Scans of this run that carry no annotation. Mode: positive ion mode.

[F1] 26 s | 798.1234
m/z=160.0757 relInt=100 | m/z=622.0293 relInt=18 | m/z=177.1019 relInt=18 | m/z=161.0787 relInt=13

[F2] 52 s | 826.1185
m/z=622.0287 relInt=100 | m/z=188.0702 relInt=28 | m/z=623.0322 relInt=20 | m/z=205.0972 relInt=13 | m/z=189.0733 relInt=4

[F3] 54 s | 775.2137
m/z=188.0710 relInt=100 | m/z=205.0973 relInt=69 | m/z=189.0738 relInt=13 | m/z=146.0599 relInt=10 | m/z=206.1006 relInt=9

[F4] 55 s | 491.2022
m/z=188.0701 relInt=100 | m/z=146.0597 relInt=24 | m/z=205.0975 relInt=19 | m/z=189.0732 relInt=12 | m/z=159.0909 relInt=8 | m/z=147.0608 relInt=5

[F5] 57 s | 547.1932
m/z=188.0708 relInt=100 | m/z=205.0972 relInt=19 | m/z=189.0745 relInt=16 | m/z=146.0607 relInt=14 | m/z=159.0910 relInt=5

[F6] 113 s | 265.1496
m/z=177.0547 relInt=100 | m/z=145.0283 relInt=97 | m/z=117.0331 relInt=29 | m/z=149.0602 relInt=28 | m/z=135.0800 relInt=7 | m/z=178.0574 relInt=7 | m/z=119.0844 relInt=7 | m/z=146.0343 relInt=6 | m/z=89.0393 relInt=5 | m/z=158.0726 relInt=5 | m/z=134.0379 relInt=5 | m/z=131.0841 relInt=4

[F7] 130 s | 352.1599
m/z=163.0393 relInt=100 | m/z=135.0436 relInt=34 | m/z=145.0276 relInt=17 | m/z=164.0416 relInt=9 | m/z=117.0332 relInt=7 | m/z=109.0640 relInt=4

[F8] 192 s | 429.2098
m/z=429.2090 relInt=100 | m/z=411.2002 relInt=20 | m/z=427.1448 relInt=6 | m/z=147.0443 relInt=5

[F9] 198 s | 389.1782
m/z=389.1783 relInt=100 | m/z=137.0972 relInt=10 | m/z=327.1797 relInt=8 | m/z=133.1007 relInt=5 | m/z=203.0510 relInt=4 | m/z=175.0402 relInt=4 | m/z=99.0426 relInt=3 | m/z=123.0795 relInt=3 | m/z=109.0677 relInt=3

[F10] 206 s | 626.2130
m/z=623.0323 relInt=100 | m/z=624.0340 relInt=27 | m/z=541.0101 relInt=11 | m/z=622.0278 relInt=8

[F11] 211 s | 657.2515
m/z=261.0872 relInt=100 | m/z=360.1211 relInt=34 | m/z=262.0905 relInt=31 | m/z=235.1084 relInt=24 | m/z=136.0746 relInt=22 | m/z=362.1316 relInt=22 | m/z=216.0973 relInt=20 | m/z=279.0989 relInt=19 | m/z=120.0813 relInt=19 | m/z=146.0612 relInt=17 | m/z=182.0816 relInt=16 | m/z=316.1299 relInt=16 | m/z=233.0919 relInt=15 | m/z=657.2481 relInt=14 | m/z=296.1230 relInt=13 | m/z=344.1257 relInt=12 | m/z=202.0878 relInt=12 | m/z=216.0672 relInt=12 | m/z=143.0436 relInt=12 | m/z=247.1106 relInt=11 | m/z=200.0697 relInt=11 | m/z=192.1007 relInt=10

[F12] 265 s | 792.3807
m/z=760.3566 relInt=100 | m/z=792.3848 relInt=60 | m/z=761.3584 relInt=47 | m/z=279.1706 relInt=36 | m/z=235.1794 relInt=30 | m/z=470.2328 relInt=29 | m/z=438.2066 relInt=22 | m/z=603.2828 relInt=21 | m/z=471.2310 relInt=15 | m/z=716.3638 relInt=13 | m/z=591.3161 relInt=13 | m/z=369.1414 relInt=13 | m/z=559.2923 relInt=11 | m/z=474.1967 relInt=9 | m/z=762.3585 relInt=9 | m/z=448.2260 relInt=9 | m/z=533.3192 relInt=8 | m/z=439.2140 relInt=8 | m/z=236.1845 relInt=8 | m/z=280.1723 relInt=8 | m/z=560.2872 relInt=7 | m/z=635.3166 relInt=7

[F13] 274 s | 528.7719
m/z=528.7706 relInt=100 | m/z=416.3520 relInt=17 | m/z=457.2057 relInt=11 | m/z=520.2673 relInt=9 | m/z=519.7650 relInt=8 | m/z=457.7092 relInt=7 | m/z=417.3539 relInt=5 | m/z=255.2117 relInt=5 | m/z=145.0482 relInt=4 | m/z=165.0892 relInt=4 | m/z=137.0968 relInt=4 | m/z=86.0973 relInt=4 | m/z=520.7583 relInt=4 | m/z=127.0374 relInt=4 | m/z=462.7563 relInt=3 | m/z=97.0295 relInt=3 | m/z=120.0879 relInt=3 | m/z=161.1333 relInt=3 | m/z=159.1164 relInt=2 | m/z=479.1359 relInt=2

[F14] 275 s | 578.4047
m/z=578.4050 relInt=100 | m/z=255.2122 relInt=17 | m/z=256.2141 relInt=5 | m/z=560.3990 relInt=5 | m/z=161.1344 relInt=4 | m/z=147.1180 relInt=3 | m/z=561.3864 relInt=3 | m/z=162.1362 relInt=3 | m/z=435.2713 relInt=3 | m/z=145.0481 relInt=3 | m/z=535.2418 relInt=2

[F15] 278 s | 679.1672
m/z=163.0390 relInt=100 | m/z=620.3799 relInt=21 | m/z=164.0417 relInt=13 | m/z=135.0449 relInt=12 | m/z=145.0290 relInt=9 | m/z=255.2093 relInt=7 | m/z=602.3652 relInt=6 | m/z=621.4012 relInt=6 | m/z=662.4062 relInt=4 | m/z=591.3555 relInt=4

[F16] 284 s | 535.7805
m/z=535.7805 relInt=100 | m/z=430.3681 relInt=12 | m/z=526.7739 relInt=12 | m/z=527.2784 relInt=7 | m/z=457.7071 relInt=7 | m/z=255.2098 relInt=7 | m/z=145.0469 relInt=6 | m/z=457.2051 relInt=4 | m/z=375.2147 relInt=4 | m/z=527.7824 relInt=4

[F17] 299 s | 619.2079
m/z=540.0047 relInt=100 | m/z=477.9894 relInt=43 | m/z=558.0146 relInt=35 | m/z=475.9919 relInt=24 | m/z=455.9898 relInt=24 | m/z=393.9702 relInt=18 | m/z=413.9770 relInt=16 | m/z=415.9718 relInt=14 | m/z=331.9521 relInt=10 | m/z=351.9632 relInt=8 | m/z=541.0068 relInt=8 | m/z=289.9435 relInt=7 | m/z=457.9849 relInt=7 | m/z=353.9581 relInt=6 | m/z=145.0494 relInt=6 | m/z=163.0600 relInt=6 | m/z=395.9649 relInt=5 | m/z=269.9351 relInt=5 | m/z=373.9646 relInt=5 | m/z=290.9296 relInt=5 | m/z=354.9403 relInt=4

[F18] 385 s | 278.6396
m/z=184.0736 relInt=100 | m/z=124.9991 relInt=92 | m/z=154.9421 relInt=33 | m/z=240.0988 relInt=31 | m/z=86.0985 relInt=31 | m/z=198.9664 relInt=29 | m/z=136.9311 relInt=28 | m/z=104.1068 relInt=23 | m/z=216.9802 relInt=23 | m/z=180.9564 relInt=21 | m/z=172.9528 relInt=18 | m/z=181.0274 relInt=17 | m/z=118.9196 relInt=17 | m/z=190.9594 relInt=11 | m/z=98.9840 relInt=11 | m/z=128.9845 relInt=11 | m/z=185.0768 relInt=10 | m/z=146.9949 relInt=10 | m/z=166.0645 relInt=10 | m/z=162.9474 relInt=9 | m/z=130.9978 relInt=9 | m/z=210.9659 relInt=9

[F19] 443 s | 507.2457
m/z=507.2449 relInt=100 | m/z=170.9792 relInt=47 | m/z=124.9373 relInt=12 | m/z=461.2005 relInt=11 | m/z=227.0064 relInt=8 | m/z=325.2115 relInt=6 | m/z=462.2022 relInt=5 | m/z=142.9475 relInt=3 | m/z=479.2171 relInt=3 | m/z=198.9721 relInt=2 | m/z=433.2080 relInt=2 | m/z=188.9936 relInt=2 | m/z=204.9759 relInt=2

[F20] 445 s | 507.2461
m/z=507.2453 relInt=100 | m/z=170.9789 relInt=45 | m/z=124.9375 relInt=20 | m/z=227.0061 relInt=14 | m/z=461.2004 relInt=13 | m/z=325.2097 relInt=5 | m/z=142.9473 relInt=4 | m/z=479.2104 relInt=4 | m/z=462.2133 relInt=4 | m/z=171.9849 relInt=3

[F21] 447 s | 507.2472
m/z=507.2457 relInt=100 | m/z=170.9788 relInt=38 | m/z=461.2070 relInt=21 | m/z=227.0058 relInt=16 | m/z=124.9368 relInt=11 | m/z=325.2113 relInt=9 | m/z=198.9729 relInt=6 | m/z=142.9496 relInt=5

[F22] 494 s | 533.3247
m/z=407.3153 relInt=100 | m/z=333.2785 relInt=81 | m/z=408.3200 relInt=27 | m/z=98.9837 relInt=21 | m/z=334.2798 relInt=19 | m/z=127.0146 relInt=15 | m/z=179.1417 relInt=13 | m/z=351.2929 relInt=13 | m/z=201.0536 relInt=10 | m/z=277.2144 relInt=10 | m/z=352.2951 relInt=9 | m/z=95.0855 relInt=7 | m/z=409.3249 relInt=6 | m/z=371.2997 relInt=6 | m/z=167.1435 relInt=5 | m/z=363.1767 relInt=4 | m/z=83.0874 relInt=4 | m/z=193.1578 relInt=4

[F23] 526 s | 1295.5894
m/z=659.2874 relInt=100 | m/z=660.2864 relInt=31 | m/z=661.3501 relInt=11 | m/z=637.3068 relInt=5

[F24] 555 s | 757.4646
m/z=277.1793 relInt=100 | m/z=613.4460 relInt=95 | m/z=614.4493 relInt=34 | m/z=137.0582 relInt=25 | m/z=249.1844 relInt=24 | m/z=278.1825 relInt=21 | m/z=231.1743 relInt=15 | m/z=615.4540 relInt=10 | m/z=631.4546 relInt=8 | m/z=111.0441 relInt=6 | m/z=295.1891 relInt=6 | m/z=351.2197 relInt=6 | m/z=337.2749 relInt=6 | m/z=632.4623 relInt=5 | m/z=183.0399 relInt=5 | m/z=203.1788 relInt=4 | m/z=250.1940 relInt=4

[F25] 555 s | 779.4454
m/z=779.4466 relInt=100 | m/z=653.4407 relInt=92 | m/z=654.4432 relInt=41 | m/z=671.4514 relInt=8 | m/z=655.4458 relInt=8 | m/z=499.2062 relInt=7 | m/z=672.4576 relInt=7 | m/z=373.2005 relInt=7 | m/z=335.1853 relInt=6 | m/z=317.1742 relInt=4 | m/z=439.2217 relInt=4

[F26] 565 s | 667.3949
m/z=541.3856 relInt=100 | m/z=667.3954 relInt=74 | m/z=542.3898 relInt=39 | m/z=148.9967 relInt=35 | m/z=519.4052 relInt=12 | m/z=543.3889 relInt=10 | m/z=559.4023 relInt=10 | m/z=387.1484 relInt=7 | m/z=520.4116 relInt=6 | m/z=560.3984 relInt=6 | m/z=95.0848 relInt=6

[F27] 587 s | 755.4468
m/z=629.4391 relInt=100 | m/z=755.4457 relInt=69 | m/z=630.4396 relInt=44 | m/z=631.4435 relInt=9 | m/z=461.2660 relInt=7 | m/z=335.1827 relInt=6 | m/z=317.1710 relInt=5 | m/z=611.4397 relInt=5 | m/z=415.2199 relInt=5 | m/z=373.1989 relInt=5 | m/z=648.4570 relInt=4 | m/z=647.4450 relInt=4

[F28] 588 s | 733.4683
m/z=589.4451 relInt=100 | m/z=277.1800 relInt=77 | m/z=590.4511 relInt=45 | m/z=137.0595 relInt=20 | m/z=249.1839 relInt=18 | m/z=278.1817 relInt=16 | m/z=313.2747 relInt=10 | m/z=607.4568 relInt=10 | m/z=231.1728 relInt=9 | m/z=250.1895 relInt=8 | m/z=183.0433 relInt=6 | m/z=295.1908 relInt=6 | m/z=279.1848 relInt=5 | m/z=352.2229 relInt=5 | m/z=151.0778 relInt=5 | m/z=184.8875 relInt=5

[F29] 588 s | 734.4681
m/z=277.1801 relInt=100 | m/z=589.4438 relInt=92 | m/z=137.0600 relInt=31 | m/z=590.4496 relInt=30 | m/z=249.1830 relInt=24 | m/z=278.1834 relInt=20 | m/z=591.4524 relInt=18 | m/z=313.2702 relInt=12 | m/z=295.1955 relInt=11 | m/z=351.2131 relInt=10 | m/z=231.1738 relInt=9 | m/z=607.4534 relInt=8 | m/z=203.1808 relInt=6 | m/z=138.0608 relInt=5 | m/z=183.0407 relInt=5

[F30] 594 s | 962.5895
m/z=962.5883 relInt=100 | m/z=736.5385 relInt=16 | m/z=681.3443 relInt=12 | m/z=683.3591 relInt=10 | m/z=737.5298 relInt=6 | m/z=799.5351 relInt=4 | m/z=684.3582 relInt=4

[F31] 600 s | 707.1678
m/z=707.1700 relInt=100 | m/z=355.0659 relInt=2

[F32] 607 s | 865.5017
m/z=797.5184 relInt=100 | m/z=798.5204 relInt=47 | m/z=799.5204 relInt=16 | m/z=519.2962 relInt=13 | m/z=520.3006 relInt=5

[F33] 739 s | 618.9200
m/z=540.0098 relInt=100 | m/z=615.5772 relInt=61 | m/z=477.9896 relInt=49 | m/z=455.9821 relInt=32 | m/z=616.5822 relInt=31 | m/z=158.9622 relInt=31 | m/z=415.9731 relInt=25 | m/z=558.0182 relInt=24 | m/z=295.8930 relInt=19

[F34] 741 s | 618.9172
m/z=540.0046 relInt=100 | m/z=615.5822 relInt=99 | m/z=616.5781 relInt=73 | m/z=477.9885 relInt=57 | m/z=558.0134 relInt=54 | m/z=393.9709 relInt=39 | m/z=455.9883 relInt=38 | m/z=475.9970 relInt=33 | m/z=216.9252 relInt=30

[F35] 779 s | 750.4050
m/z=709.3814 relInt=100 | m/z=710.3842 relInt=52 | m/z=711.3794 relInt=49 | m/z=712.3843 relInt=22 | m/z=317.8801 relInt=7 | m/z=226.9541 relInt=7 | m/z=713.3828 relInt=5 | m/z=216.9225 relInt=4

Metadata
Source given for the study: food metagenome
Mass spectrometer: maXis
Preparation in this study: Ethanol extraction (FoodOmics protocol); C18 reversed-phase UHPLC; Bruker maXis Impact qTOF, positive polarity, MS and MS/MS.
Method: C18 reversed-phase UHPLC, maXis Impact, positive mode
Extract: ethanol
Material: tomato
Project: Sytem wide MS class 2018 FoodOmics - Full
